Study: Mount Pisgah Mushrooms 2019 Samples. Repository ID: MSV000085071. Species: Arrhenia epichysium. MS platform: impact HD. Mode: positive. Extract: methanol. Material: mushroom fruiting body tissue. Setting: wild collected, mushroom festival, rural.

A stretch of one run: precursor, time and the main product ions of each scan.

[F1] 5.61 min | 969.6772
	m=969.678 i=100
	m=967.660 i=13
	m=547.359 i=3
	m=526.323 i=4
	m=523.329 i=4
	m=467.319 i=4
	m=451.308 i=6
	m=337.264 i=4
	m=184.053 i=10
	m=117.065 i=3

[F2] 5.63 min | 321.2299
	m=321.231 i=51
	m=319.214 i=21
	m=265.166 i=42
	m=180.126 i=18
	m=179.122 i=100
	m=177.105 i=14
	m=135.054 i=28
	m=123.055 i=57
	m=109.036 i=14
	m=93.040 i=17

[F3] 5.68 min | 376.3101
	m=376.311 i=100
	m=343.212 i=14
	m=251.164 i=8
	m=236.137 i=9
	m=159.093 i=27
	m=158.081 i=10
	m=157.078 i=64
	m=149.108 i=8
	m=119.059 i=8
	m=93.040 i=9

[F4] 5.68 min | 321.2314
	m=321.231 i=44
	m=303.219 i=6
	m=266.168 i=6
	m=265.166 i=46
	m=180.125 i=11
	m=179.122 i=100
	m=135.055 i=9
	m=124.057 i=6
	m=123.054 i=55
	m=109.036 i=9

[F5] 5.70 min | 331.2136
	m=331.212 i=100
	m=179.121 i=57
	m=164.096 i=8
	m=149.108 i=14
	m=145.077 i=8
	m=133.076 i=8
	m=123.053 i=22
	m=121.075 i=14
	m=119.059 i=8
	m=93.039 i=10

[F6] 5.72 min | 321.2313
	m=321.230 i=39
	m=303.218 i=8
	m=265.166 i=23
	m=179.123 i=100
	m=157.077 i=7
	m=149.072 i=10
	m=135.055 i=18
	m=123.053 i=41
	m=121.075 i=8
	m=105.041 i=7

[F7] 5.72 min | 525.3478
	m=525.347 i=100
	m=522.338 i=1
	m=469.328 i=2
	m=465.289 i=1
	m=389.240 i=1
	m=291.205 i=1
	m=233.157 i=1
	m=186.104 i=1
	m=175.112 i=2
	m=117.064 i=2

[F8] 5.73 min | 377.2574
	m=377.257 i=100
	m=375.297 i=68
	m=251.164 i=28
	m=250.155 i=68
	m=249.149 i=62
	m=235.131 i=55
	m=223.130 i=31
	m=209.113 i=38
	m=195.098 i=23
	m=157.078 i=50

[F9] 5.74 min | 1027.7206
	m=1027.720 i=100
	m=672.456 i=8
	m=671.456 i=22
	m=393.224 i=9
	m=337.194 i=11
	m=335.178 i=19
	m=323.184 i=8
	m=319.183 i=4
	m=318.171 i=3
	m=317.167 i=16

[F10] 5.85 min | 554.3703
	m=554.369 i=100
	m=551.374 i=1
	m=545.365 i=1
	m=389.244 i=1
	m=313.191 i=1
	m=291.205 i=1
	m=233.159 i=1
	m=186.105 i=1
	m=175.111 i=3
	m=117.063 i=5

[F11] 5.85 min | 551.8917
	m=550.378 i=38
	m=549.373 i=100
	m=548.852 i=8
	m=389.241 i=9
	m=331.196 i=7
	m=291.206 i=8
	m=255.142 i=8
	m=233.158 i=20
	m=175.112 i=43
	m=117.063 i=57

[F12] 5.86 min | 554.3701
	m=554.369 i=100
	m=551.364 i=1
	m=389.241 i=1
	m=233.158 i=1
	m=175.112 i=2
	m=118.068 i=1
	m=117.063 i=3

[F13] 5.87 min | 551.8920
	m=550.376 i=16
	m=549.377 i=34
	m=487.318 i=11
	m=429.275 i=11
	m=389.245 i=18
	m=291.206 i=18
	m=233.158 i=40
	m=186.101 i=15
	m=175.111 i=68
	m=117.063 i=100

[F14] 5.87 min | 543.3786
	m=541.353 i=16
	m=540.536 i=16
	m=540.350 i=16
	m=389.243 i=11
	m=313.191 i=19
	m=255.141 i=13
	m=233.157 i=17
	m=175.111 i=100
	m=117.063 i=99
	m=99.051 i=16

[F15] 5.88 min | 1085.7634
	m=1085.763 i=100
	m=1083.812 i=1
	m=1081.820 i=1
	m=667.641 i=1
	m=666.640 i=1
	m=233.158 i=1
	m=176.114 i=1
	m=175.112 i=1
	m=118.068 i=1
	m=117.063 i=4

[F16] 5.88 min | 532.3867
	m=532.384 i=15
	m=529.345 i=11
	m=529.277 i=14
	m=247.114 i=22
	m=233.157 i=16
	m=175.111 i=58
	m=118.066 i=11
	m=117.063 i=100
	m=108.056 i=10
	m=99.051 i=12

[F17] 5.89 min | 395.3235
	m=253.179 i=52
	m=251.164 i=100
	m=223.132 i=51
	m=213.144 i=59
	m=211.129 i=98
	m=199.129 i=58
	m=197.113 i=58
	m=157.079 i=100
	m=83.054 i=48
	m=69.036 i=50

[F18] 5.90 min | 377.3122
	m=377.311 i=57
	m=375.298 i=13
	m=251.163 i=10
	m=249.147 i=9
	m=160.097 i=10
	m=159.094 i=63
	m=158.083 i=11
	m=157.078 i=100
	m=149.110 i=9
	m=142.054 i=9

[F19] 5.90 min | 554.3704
	m=554.370 i=100
	m=552.364 i=1
	m=551.357 i=1
	m=447.294 i=1
	m=389.244 i=1
	m=299.183 i=5
	m=186.101 i=1
	m=179.048 i=2
	m=175.110 i=3
	m=117.063 i=4

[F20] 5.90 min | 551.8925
	m=550.381 i=53
	m=549.373 i=63
	m=471.365 i=24
	m=453.354 i=40
	m=389.243 i=22
	m=299.183 i=69
	m=233.160 i=44
	m=179.050 i=28
	m=175.113 i=100
	m=117.063 i=77

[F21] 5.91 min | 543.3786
	m=541.318 i=39
	m=541.276 i=39
	m=540.532 i=64
	m=385.245 i=35
	m=375.241 i=39
	m=319.213 i=54
	m=256.249 i=49
	m=209.060 i=36
	m=175.112 i=59
	m=117.063 i=100

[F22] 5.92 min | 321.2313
	m=321.231 i=80
	m=303.219 i=11
	m=266.169 i=12
	m=265.166 i=85
	m=179.122 i=84
	m=135.055 i=15
	m=123.054 i=100
	m=109.036 i=16
	m=107.057 i=11
	m=95.055 i=13

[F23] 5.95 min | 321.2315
	m=321.231 i=56
	m=303.220 i=9
	m=266.169 i=9
	m=265.165 i=69
	m=179.122 i=34
	m=135.055 i=14
	m=124.058 i=7
	m=123.054 i=100
	m=109.036 i=11
	m=95.055 i=9

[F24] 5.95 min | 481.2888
	m=481.288 i=100
	m=479.310 i=2
	m=373.227 i=2
	m=356.218 i=12
	m=355.216 i=52

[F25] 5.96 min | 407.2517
	m=407.252 i=100
	m=405.260 i=7
	m=389.276 i=9
	m=365.281 i=12
	m=358.309 i=9
	m=239.123 i=8
	m=209.115 i=6
	m=197.110 i=9
	m=157.075 i=11
	m=105.007 i=14

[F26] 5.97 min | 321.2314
	m=321.230 i=33
	m=265.165 i=8
	m=193.138 i=5
	m=180.126 i=10
	m=179.122 i=100
	m=135.056 i=8
	m=123.054 i=24
	m=109.073 i=4
	m=109.037 i=8
	m=95.055 i=7

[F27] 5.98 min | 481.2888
	m=481.288 i=100
	m=479.307 i=8
	m=479.214 i=3
	m=463.319 i=3
	m=461.206 i=4
	m=356.220 i=13
	m=355.216 i=53
	m=186.086 i=3
	m=127.005 i=5
	m=105.041 i=3

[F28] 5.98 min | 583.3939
	m=583.391 i=100
	m=581.380 i=1
	m=580.374 i=1
	m=489.353 i=1
	m=389.246 i=2
	m=291.206 i=1
	m=255.140 i=1
	m=233.158 i=2
	m=175.111 i=4
	m=117.063 i=5

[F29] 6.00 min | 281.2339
	m=161.109 i=51
	m=147.093 i=63
	m=133.075 i=88
	m=119.058 i=47
	m=109.073 i=67
	m=107.057 i=49
	m=105.041 i=46
	m=95.055 i=100
	m=93.039 i=45
	m=81.038 i=75

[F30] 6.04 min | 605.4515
	m=603.422 i=10
	m=603.378 i=9
	m=603.322 i=5
	m=327.204 i=5
	m=326.203 i=19
	m=325.201 i=100
	m=186.086 i=6
	m=184.056 i=5
	m=131.046 i=19
	m=117.063 i=9

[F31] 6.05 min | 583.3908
	m=583.392 i=100
	m=581.399 i=1
	m=581.331 i=1
	m=489.349 i=4
	m=468.372 i=2
	m=467.367 i=3
	m=447.286 i=2
	m=233.160 i=2
	m=175.112 i=2
	m=117.064 i=4

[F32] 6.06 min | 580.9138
	m=578.377 i=23
	m=468.379 i=17
	m=467.368 i=32
	m=447.288 i=19
	m=389.242 i=17
	m=291.202 i=21
	m=233.157 i=43
	m=175.112 i=39
	m=117.063 i=100
	m=109.071 i=16

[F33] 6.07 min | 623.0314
	m=623.032 i=100
	m=620.406 i=9
	m=619.905 i=16
	m=558.014 i=23
	m=540.003 i=75
	m=477.985 i=25
	m=475.991 i=12
	m=455.983 i=14
	m=415.968 i=10
	m=393.962 i=13

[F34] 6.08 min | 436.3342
	m=436.331 i=100
	m=338.259 i=1
	m=337.265 i=3
	m=280.174 i=3
	m=161.115 i=2
	m=154.985 i=6
	m=135.092 i=2
	m=109.075 i=1
	m=98.955 i=3
	m=95.055 i=2

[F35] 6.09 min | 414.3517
	m=376.298 i=8
	m=371.304 i=31
	m=370.302 i=100
	m=328.251 i=6
	m=135.091 i=7
	m=119.056 i=7
	m=107.056 i=6
	m=104.042 i=12
	m=95.054 i=6
	m=83.053 i=9

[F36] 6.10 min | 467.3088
	m=467.307 i=100
	m=465.327 i=63
	m=465.293 i=29
	m=464.283 i=10
	m=448.284 i=11
	m=447.281 i=17
	m=434.305 i=6
	m=433.307 i=7
	m=181.058 i=7
	m=127.005 i=8

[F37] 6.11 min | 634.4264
	m=634.427 i=100
	m=632.458 i=5
	m=631.451 i=9
	m=581.248 i=3
	m=335.208 i=1
	m=233.159 i=3
	m=175.112 i=4
	m=118.068 i=2
	m=117.063 i=8
	m=80.999 i=1

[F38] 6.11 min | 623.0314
	m=623.032 i=100
	m=558.016 i=24
	m=541.006 i=10
	m=540.003 i=76
	m=477.987 i=27
	m=475.992 i=19
	m=455.980 i=8
	m=415.964 i=11
	m=413.970 i=10
	m=393.963 i=14

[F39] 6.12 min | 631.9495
	m=630.445 i=39
	m=630.395 i=14
	m=629.440 i=49
	m=629.373 i=13
	m=335.210 i=19
	m=319.214 i=15
	m=233.157 i=33
	m=186.105 i=16
	m=175.112 i=100
	m=117.063 i=64

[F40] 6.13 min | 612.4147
	m=612.413 i=100
	m=515.366 i=1
	m=331.202 i=1
	m=316.192 i=1
	m=233.157 i=2
	m=186.103 i=1
	m=175.112 i=4
	m=157.080 i=1
	m=117.063 i=5
	m=80.999 i=1

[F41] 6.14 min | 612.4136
	m=612.413 i=100
	m=487.322 i=1
	m=291.201 i=1
	m=255.143 i=1
	m=233.158 i=2
	m=186.102 i=1
	m=176.115 i=1
	m=175.112 i=3
	m=117.063 i=5
	m=80.999 i=1

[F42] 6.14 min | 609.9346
	m=429.276 i=10
	m=389.243 i=9
	m=291.204 i=25
	m=255.142 i=9
	m=233.157 i=47
	m=186.103 i=17
	m=175.111 i=67
	m=157.079 i=11
	m=117.064 i=100
	m=80.998 i=9

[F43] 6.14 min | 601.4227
	m=389.243 i=15
	m=371.233 i=13
	m=313.190 i=10
	m=291.201 i=12
	m=234.162 i=14
	m=233.158 i=52
	m=186.102 i=11
	m=175.111 i=77
	m=117.064 i=100
	m=99.051 i=10

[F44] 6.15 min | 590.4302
	m=588.547 i=13
	m=587.544 i=9
	m=493.388 i=17
	m=491.365 i=20
	m=233.157 i=23
	m=184.054 i=14
	m=175.111 i=53
	m=118.066 i=11
	m=117.063 i=100
	m=115.048 i=13

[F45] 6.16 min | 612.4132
	m=612.413 i=100
	m=389.241 i=1
	m=321.230 i=1
	m=291.204 i=1
	m=233.157 i=1
	m=186.103 i=1
	m=175.112 i=3
	m=117.064 i=4
	m=80.999 i=1

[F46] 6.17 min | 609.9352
	m=389.243 i=18
	m=313.191 i=15
	m=291.204 i=16
	m=255.142 i=16
	m=234.164 i=16
	m=233.158 i=54
	m=186.104 i=20
	m=175.111 i=82
	m=118.066 i=15
	m=117.063 i=100

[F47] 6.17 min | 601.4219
	m=389.246 i=10
	m=371.235 i=10
	m=331.201 i=9
	m=313.188 i=11
	m=291.204 i=16
	m=233.157 i=29
	m=186.105 i=10
	m=175.112 i=55
	m=157.079 i=11
	m=117.064 i=100

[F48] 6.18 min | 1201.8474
	m=1201.846 i=100
	m=1199.803 i=1
	m=1198.893 i=1
	m=1197.879 i=1
	m=433.302 i=1
	m=233.161 i=1
	m=184.052 i=2
	m=175.109 i=3
	m=157.101 i=2
	m=117.064 i=4

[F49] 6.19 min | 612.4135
	m=612.412 i=100
	m=609.413 i=1
	m=555.345 i=1
	m=447.288 i=1
	m=319.215 i=1
	m=277.203 i=1
	m=233.158 i=1
	m=175.112 i=2
	m=117.064 i=4
	m=80.999 i=1

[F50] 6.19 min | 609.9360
	m=513.359 i=26
	m=505.333 i=19
	m=389.245 i=26
	m=331.197 i=17
	m=291.206 i=27
	m=279.218 i=23
	m=233.159 i=42
	m=186.103 i=23
	m=175.112 i=100
	m=117.063 i=97

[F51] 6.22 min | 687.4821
	m=687.482 i=100
	m=685.963 i=22
	m=685.464 i=46
	m=655.455 i=3
	m=638.445 i=4
	m=637.442 i=7
	m=394.254 i=2
	m=393.252 i=9
	m=335.208 i=3
	m=317.198 i=5

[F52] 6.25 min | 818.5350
	m=818.534 i=28
	m=760.463 i=10
	m=759.459 i=29
	m=637.469 i=6
	m=636.471 i=24
	m=635.466 i=56
	m=463.275 i=8
	m=185.055 i=6
	m=184.053 i=100
	m=146.958 i=13

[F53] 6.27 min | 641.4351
	m=641.435 i=100
	m=582.380 i=1
	m=581.383 i=1
	m=429.276 i=1
	m=313.183 i=1
	m=291.203 i=1
	m=233.157 i=2
	m=186.103 i=1
	m=175.111 i=3
	m=117.064 i=4

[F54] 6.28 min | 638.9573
	m=581.390 i=13
	m=447.284 i=12
	m=313.188 i=14
	m=291.203 i=22
	m=233.158 i=42
	m=215.127 i=17
	m=186.103 i=25
	m=175.111 i=96
	m=157.079 i=12
	m=117.064 i=100

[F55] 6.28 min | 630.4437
	m=487.320 i=15
	m=429.276 i=14
	m=389.245 i=20
	m=313.187 i=14
	m=291.203 i=26
	m=233.158 i=37
	m=186.104 i=18
	m=175.111 i=82
	m=117.063 i=100
	m=80.998 i=20

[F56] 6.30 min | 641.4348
	m=641.435 i=100
	m=429.274 i=1
	m=389.243 i=1
	m=291.204 i=1
	m=233.157 i=1
	m=215.126 i=1
	m=186.103 i=2
	m=175.111 i=3
	m=117.064 i=4
	m=80.999 i=1

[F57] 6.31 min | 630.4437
	m=630.442 i=12
	m=487.316 i=11
	m=429.277 i=11
	m=389.240 i=11
	m=313.185 i=16
	m=291.202 i=14
	m=233.158 i=36
	m=186.103 i=19
	m=175.111 i=70
	m=117.063 i=100

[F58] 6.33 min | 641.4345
	m=641.434 i=100
	m=389.242 i=1
	m=321.233 i=2
	m=319.214 i=1
	m=313.184 i=1
	m=233.157 i=1
	m=206.134 i=1
	m=186.102 i=1
	m=175.112 i=2
	m=117.064 i=3

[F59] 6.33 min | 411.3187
	m=411.317 i=9
	m=394.309 i=9
	m=393.305 i=17
	m=192.089 i=13
	m=191.086 i=92
	m=175.091 i=23
	m=174.078 i=14
	m=173.074 i=100
	m=155.062 i=10
	m=145.076 i=9

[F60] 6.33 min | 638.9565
	m=637.423 i=12
	m=487.319 i=15
	m=322.233 i=15
	m=321.230 i=100
	m=319.215 i=17
	m=307.140 i=12
	m=233.157 i=21
	m=186.104 i=19
	m=175.111 i=36
	m=117.063 i=35

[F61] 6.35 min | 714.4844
	m=714.483 i=100
	m=621.488 i=8
	m=600.507 i=3
	m=599.503 i=15
	m=575.504 i=3
	m=291.202 i=2
	m=233.159 i=4
	m=215.128 i=2
	m=175.111 i=7
	m=117.064 i=9

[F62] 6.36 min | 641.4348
	m=641.435 i=100
	m=323.235 i=2
	m=322.236 i=10
	m=321.230 i=37
	m=320.217 i=2
	m=319.220 i=6
	m=307.142 i=2
	m=233.159 i=2
	m=175.113 i=2
	m=117.063 i=3

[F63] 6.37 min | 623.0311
	m=623.032 i=100
	m=558.014 i=22
	m=541.005 i=13
	m=540.004 i=76
	m=477.986 i=29
	m=475.988 i=15
	m=455.980 i=15
	m=415.966 i=12
	m=413.968 i=9
	m=393.961 i=18

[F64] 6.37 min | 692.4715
	m=692.469 i=100
	m=690.500 i=12
	m=689.498 i=19
	m=599.503 i=9
	m=593.456 i=1
	m=263.221 i=2
	m=233.156 i=3
	m=186.103 i=3
	m=175.112 i=5
	m=117.064 i=5

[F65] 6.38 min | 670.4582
	m=670.456 i=100
	m=668.462 i=2
	m=667.458 i=2
	m=635.425 i=1
	m=622.024 i=1
	m=291.204 i=1
	m=233.161 i=2
	m=215.125 i=1
	m=175.111 i=6
	m=117.064 i=6

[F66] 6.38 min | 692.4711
	m=692.471 i=100
	m=690.502 i=9
	m=689.497 i=19
	m=599.506 i=6
	m=593.456 i=1
	m=389.247 i=2
	m=233.159 i=2
	m=186.101 i=2
	m=175.112 i=5
	m=117.063 i=6

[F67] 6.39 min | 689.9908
	m=688.483 i=48
	m=687.482 i=100
	m=686.466 i=6
	m=594.460 i=7
	m=593.454 i=13
	m=393.255 i=6
	m=233.158 i=15
	m=186.103 i=14
	m=175.111 i=32
	m=117.063 i=38

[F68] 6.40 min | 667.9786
	m=622.033 i=14
	m=487.326 i=14
	m=389.250 i=13
	m=291.203 i=22
	m=233.158 i=42
	m=215.126 i=14
	m=186.104 i=14
	m=175.111 i=75
	m=117.063 i=100
	m=80.998 i=10

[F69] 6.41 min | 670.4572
	m=670.457 i=100
	m=667.453 i=1
	m=487.321 i=1
	m=291.205 i=1
	m=233.158 i=1
	m=186.103 i=1
	m=175.112 i=3
	m=117.064 i=4

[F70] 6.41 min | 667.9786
	m=389.242 i=14
	m=371.230 i=11
	m=313.189 i=11
	m=291.203 i=21
	m=233.158 i=52
	m=186.103 i=19
	m=176.115 i=11
	m=175.112 i=89
	m=117.063 i=100
	m=80.999 i=11

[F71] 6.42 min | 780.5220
	m=641.508 i=15
	m=640.502 i=49
	m=639.500 i=100
	m=619.470 i=15
	m=599.501 i=17
	m=360.249 i=12
	m=359.248 i=57
	m=303.220 i=46
	m=184.053 i=54
	m=163.986 i=14

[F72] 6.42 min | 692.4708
	m=692.471 i=100
	m=690.503 i=45
	m=689.499 i=88
	m=599.504 i=18
	m=593.455 i=7
	m=393.257 i=5
	m=233.158 i=7
	m=186.104 i=7
	m=175.111 i=11
	m=117.063 i=11

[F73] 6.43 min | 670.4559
	m=670.456 i=100
	m=667.454 i=1
	m=389.244 i=1
	m=313.187 i=1
	m=291.202 i=1
	m=233.159 i=1
	m=215.125 i=1
	m=186.104 i=1
	m=175.112 i=2
	m=117.063 i=3

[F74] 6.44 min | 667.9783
	m=389.241 i=19
	m=291.205 i=32
	m=233.158 i=58
	m=215.126 i=20
	m=186.104 i=44
	m=176.112 i=17
	m=175.112 i=100
	m=157.078 i=19
	m=117.063 i=99
	m=80.999 i=23

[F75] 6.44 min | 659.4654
	m=429.275 i=19
	m=389.241 i=13
	m=321.231 i=15
	m=313.182 i=13
	m=291.206 i=24
	m=233.156 i=40
	m=186.104 i=17
	m=175.111 i=52
	m=117.064 i=100
	m=80.999 i=15

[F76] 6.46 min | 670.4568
	m=670.456 i=100
	m=667.452 i=1
	m=622.030 i=1
	m=575.504 i=1
	m=313.184 i=1
	m=233.157 i=1
	m=186.103 i=1
	m=175.111 i=3
	m=117.064 i=3
	m=80.998 i=1

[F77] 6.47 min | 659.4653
	m=657.459 i=17
	m=656.443 i=14
	m=389.245 i=15
	m=336.211 i=15
	m=321.228 i=20
	m=233.159 i=21
	m=175.112 i=100
	m=117.063 i=83
	m=115.046 i=19
	m=80.998 i=17

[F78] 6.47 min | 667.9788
	m=666.446 i=28
	m=665.460 i=25
	m=622.029 i=26
	m=371.239 i=20
	m=291.201 i=31
	m=233.159 i=64
	m=186.102 i=21
	m=175.112 i=81
	m=117.065 i=100
	m=80.999 i=37

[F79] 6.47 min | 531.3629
	m=531.362 i=100
	m=529.404 i=40
	m=529.286 i=6
	m=528.342 i=6
	m=473.330 i=5
	m=283.253 i=5
	m=251.114 i=6
	m=184.957 i=5
	m=176.049 i=5
	m=123.017 i=7

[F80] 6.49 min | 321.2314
	m=321.231 i=60
	m=266.170 i=12
	m=265.165 i=80
	m=179.122 i=14
	m=137.071 i=9
	m=135.055 i=12
	m=124.057 i=8
	m=123.053 i=100
	m=121.074 i=8
	m=109.037 i=11

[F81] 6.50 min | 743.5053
	m=743.503 i=100
	m=741.445 i=23
	m=603.533 i=11
	m=599.503 i=12
	m=567.515 i=9
	m=566.512 i=30
	m=548.502 i=11
	m=277.240 i=10
	m=272.245 i=9
	m=175.110 i=8

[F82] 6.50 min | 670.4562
	m=670.458 i=100
	m=668.457 i=7
	m=667.458 i=12
	m=667.363 i=2
	m=637.432 i=2
	m=622.029 i=5
	m=575.506 i=5
	m=233.156 i=2
	m=186.103 i=2
	m=117.063 i=4

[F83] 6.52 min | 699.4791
	m=699.478 i=100
	m=601.511 i=2
	m=600.504 i=4
	m=599.502 i=12
	m=337.263 i=2
	m=263.222 i=2
	m=233.158 i=3
	m=186.104 i=2
	m=175.111 i=5
	m=117.064 i=5

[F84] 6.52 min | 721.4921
	m=721.492 i=100
	m=719.467 i=12
	m=622.489 i=8
	m=621.488 i=14
	m=600.503 i=4
	m=599.505 i=7
	m=233.157 i=4
	m=186.103 i=3
	m=175.111 i=5
	m=117.063 i=8

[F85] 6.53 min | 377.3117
	m=377.313 i=46
	m=375.296 i=20
	m=250.155 i=10
	m=211.128 i=7
	m=159.094 i=43
	m=158.083 i=8
	m=157.078 i=100
	m=155.063 i=6
	m=149.110 i=11
	m=142.053 i=8

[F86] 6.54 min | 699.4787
	m=699.478 i=100
	m=601.511 i=1
	m=600.508 i=3
	m=599.502 i=5
	m=337.267 i=1
	m=233.157 i=2
	m=186.103 i=2
	m=175.111 i=3
	m=117.063 i=4
	m=80.999 i=1

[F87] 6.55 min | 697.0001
	m=601.512 i=13
	m=600.507 i=45
	m=599.502 i=100
	m=389.242 i=13
	m=291.204 i=22
	m=263.221 i=14
	m=233.158 i=43
	m=186.103 i=26
	m=175.111 i=60
	m=117.063 i=77

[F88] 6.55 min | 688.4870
	m=686.459 i=18
	m=685.469 i=28
	m=389.244 i=14
	m=313.187 i=12
	m=291.203 i=13
	m=233.158 i=35
	m=186.103 i=26
	m=175.111 i=67
	m=157.079 i=10
	m=117.064 i=100

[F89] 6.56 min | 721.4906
	m=721.492 i=100
	m=719.461 i=21
	m=622.489 i=12
	m=621.485 i=32
	m=599.503 i=16
	m=585.416 i=9
	m=233.157 i=9
	m=175.112 i=14
	m=120.939 i=8
	m=117.064 i=21

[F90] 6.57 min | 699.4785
	m=699.478 i=100
	m=600.506 i=2
	m=599.503 i=5
	m=313.185 i=1
	m=291.204 i=1
	m=263.223 i=1
	m=233.159 i=1
	m=186.103 i=1
	m=175.112 i=3
	m=117.063 i=4

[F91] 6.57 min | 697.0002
	m=601.509 i=16
	m=600.505 i=44
	m=599.503 i=100
	m=291.203 i=19
	m=233.158 i=52
	m=215.126 i=20
	m=186.103 i=38
	m=175.112 i=71
	m=157.081 i=13
	m=117.064 i=71

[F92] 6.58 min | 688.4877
	m=688.482 i=14
	m=686.467 i=16
	m=685.466 i=33
	m=291.206 i=14
	m=255.143 i=15
	m=233.159 i=36
	m=186.104 i=14
	m=175.111 i=91
	m=118.068 i=20
	m=117.063 i=100

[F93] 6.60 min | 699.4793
	m=699.478 i=100
	m=601.516 i=1
	m=600.507 i=5
	m=599.503 i=9
	m=337.262 i=2
	m=263.222 i=1
	m=233.156 i=1
	m=186.103 i=1
	m=175.111 i=2
	m=117.064 i=4

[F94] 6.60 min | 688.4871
	m=688.480 i=34
	m=686.953 i=18
	m=686.454 i=44
	m=685.461 i=55
	m=595.472 i=21
	m=313.188 i=18
	m=233.157 i=52
	m=175.111 i=100
	m=117.064 i=76
	m=80.998 i=14

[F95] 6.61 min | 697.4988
	m=695.465 i=14
	m=601.516 i=13
	m=600.505 i=55
	m=599.503 i=100
	m=337.265 i=15
	m=263.221 i=15
	m=233.158 i=14
	m=186.103 i=11
	m=175.111 i=24
	m=117.064 i=24

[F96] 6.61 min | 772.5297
	m=772.527 i=100
	m=770.539 i=2
	m=754.540 i=3
	m=291.200 i=2
	m=233.155 i=3
	m=215.123 i=2
	m=186.104 i=3
	m=184.052 i=19
	m=175.112 i=7
	m=117.063 i=6

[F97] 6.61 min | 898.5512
	m=895.599 i=5
	m=814.507 i=6
	m=597.483 i=11
	m=596.475 i=55
	m=595.471 i=100
	m=491.366 i=4
	m=335.247 i=4
	m=283.007 i=5
	m=188.070 i=8
	m=184.052 i=20

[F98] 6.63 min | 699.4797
	m=699.479 i=100
	m=697.463 i=4
	m=637.443 i=3
	m=603.534 i=4
	m=601.514 i=8
	m=600.507 i=14
	m=599.502 i=40
	m=337.263 i=6
	m=263.223 i=6
	m=154.986 i=3

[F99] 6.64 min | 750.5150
	m=750.513 i=100
	m=736.500 i=3
	m=655.494 i=4
	m=653.480 i=2
	m=291.206 i=2
	m=233.157 i=4
	m=215.126 i=2
	m=186.104 i=2
	m=175.112 i=6
	m=117.063 i=6

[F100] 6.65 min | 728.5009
	m=728.499 i=100
	m=629.475 i=1
	m=574.493 i=1
	m=573.487 i=4
	m=291.202 i=1
	m=233.158 i=2
	m=215.128 i=1
	m=186.104 i=2
	m=175.111 i=4
	m=117.064 i=4

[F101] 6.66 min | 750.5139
	m=750.513 i=100
	m=655.497 i=5
	m=651.459 i=2
	m=595.470 i=2
	m=319.215 i=2
	m=233.157 i=6
	m=186.103 i=3
	m=175.111 i=6
	m=131.044 i=2
	m=117.064 i=7

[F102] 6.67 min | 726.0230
	m=723.489 i=12
	m=722.489 i=12
	m=629.478 i=14
	m=291.204 i=27
	m=244.150 i=15
	m=233.159 i=58
	m=215.126 i=19
	m=186.103 i=35
	m=175.112 i=63
	m=117.063 i=100

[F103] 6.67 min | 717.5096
	m=622.491 i=41
	m=621.485 i=87
	m=600.506 i=44
	m=599.502 i=98
	m=575.501 i=36
	m=574.490 i=36
	m=573.485 i=79
	m=233.159 i=43
	m=175.111 i=57
	m=117.064 i=100

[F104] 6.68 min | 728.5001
	m=728.500 i=100
	m=629.483 i=1
	m=573.487 i=2
	m=313.188 i=1
	m=291.203 i=1
	m=233.159 i=2
	m=215.126 i=1
	m=186.103 i=1
	m=175.111 i=4
	m=117.064 i=4

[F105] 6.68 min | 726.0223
	m=389.244 i=11
	m=313.184 i=11
	m=291.204 i=17
	m=244.148 i=22
	m=233.158 i=51
	m=215.125 i=14
	m=186.102 i=39
	m=175.111 i=90
	m=157.080 i=18
	m=117.063 i=100

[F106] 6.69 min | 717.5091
	m=622.489 i=32
	m=621.488 i=100
	m=600.505 i=41
	m=599.500 i=82
	m=575.501 i=33
	m=573.484 i=45
	m=233.158 i=54
	m=186.104 i=23
	m=175.111 i=99
	m=117.063 i=83

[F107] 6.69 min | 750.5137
	m=750.512 i=100
	m=656.498 i=8
	m=655.496 i=24
	m=651.457 i=5
	m=319.216 i=9
	m=291.206 i=5
	m=233.157 i=8
	m=186.102 i=8
	m=175.112 i=11
	m=117.063 i=22

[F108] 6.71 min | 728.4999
	m=728.499 i=100
	m=573.486 i=1
	m=487.321 i=1
	m=389.242 i=1
	m=291.202 i=1
	m=233.158 i=2
	m=215.124 i=1
	m=186.103 i=2
	m=175.111 i=3
	m=117.063 i=3

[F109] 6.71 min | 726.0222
	m=723.517 i=36
	m=722.522 i=44
	m=389.245 i=16
	m=313.186 i=17
	m=291.204 i=31
	m=233.158 i=51
	m=215.127 i=26
	m=186.103 i=46
	m=175.112 i=92
	m=117.063 i=100

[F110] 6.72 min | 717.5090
	m=622.493 i=37
	m=621.485 i=100
	m=600.508 i=34
	m=599.501 i=91
	m=575.504 i=31
	m=291.205 i=21
	m=233.157 i=26
	m=186.103 i=26
	m=175.111 i=70
	m=117.064 i=69

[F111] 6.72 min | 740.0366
	m=737.501 i=45
	m=736.986 i=44
	m=736.484 i=50
	m=603.529 i=41
	m=601.513 i=30
	m=599.503 i=100
	m=461.197 i=29
	m=233.158 i=37
	m=175.111 i=71
	m=117.063 i=84

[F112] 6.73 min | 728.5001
	m=728.500 i=100
	m=590.487 i=1
	m=589.481 i=3
	m=573.486 i=1
	m=313.186 i=1
	m=291.204 i=1
	m=233.157 i=2
	m=186.103 i=1
	m=175.112 i=3
	m=117.063 i=3

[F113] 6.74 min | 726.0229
	m=723.494 i=26
	m=625.512 i=21
	m=603.531 i=27
	m=589.486 i=59
	m=244.151 i=23
	m=233.157 i=41
	m=186.102 i=41
	m=175.112 i=100
	m=157.079 i=23
	m=117.064 i=83

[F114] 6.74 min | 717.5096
	m=622.489 i=29
	m=621.485 i=100
	m=601.513 i=15
	m=600.505 i=36
	m=599.503 i=69
	m=576.505 i=18
	m=575.501 i=32
	m=573.487 i=15
	m=175.111 i=22
	m=117.063 i=18

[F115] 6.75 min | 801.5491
	m=801.548 i=100
	m=780.492 i=3
	m=414.261 i=5
	m=413.260 i=17
	m=233.158 i=4
	m=207.980 i=7
	m=186.104 i=3
	m=184.053 i=18
	m=175.112 i=9
	m=117.064 i=6

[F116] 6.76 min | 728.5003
	m=728.499 i=100
	m=633.450 i=2
	m=617.450 i=2
	m=589.484 i=6
	m=573.484 i=1
	m=413.260 i=2
	m=337.261 i=2
	m=233.156 i=2
	m=175.110 i=2
	m=117.064 i=3

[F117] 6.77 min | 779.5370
	m=779.535 i=100
	m=777.541 i=2
	m=637.484 i=3
	m=599.502 i=2
	m=573.490 i=3
	m=233.159 i=3
	m=207.979 i=2
	m=184.052 i=9
	m=175.111 i=5
	m=117.063 i=7

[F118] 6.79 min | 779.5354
	m=779.534 i=100
	m=599.505 i=1
	m=573.484 i=2
	m=291.204 i=1
	m=233.157 i=4
	m=186.103 i=4
	m=184.053 i=7
	m=175.112 i=6
	m=131.044 i=2
	m=117.063 i=7
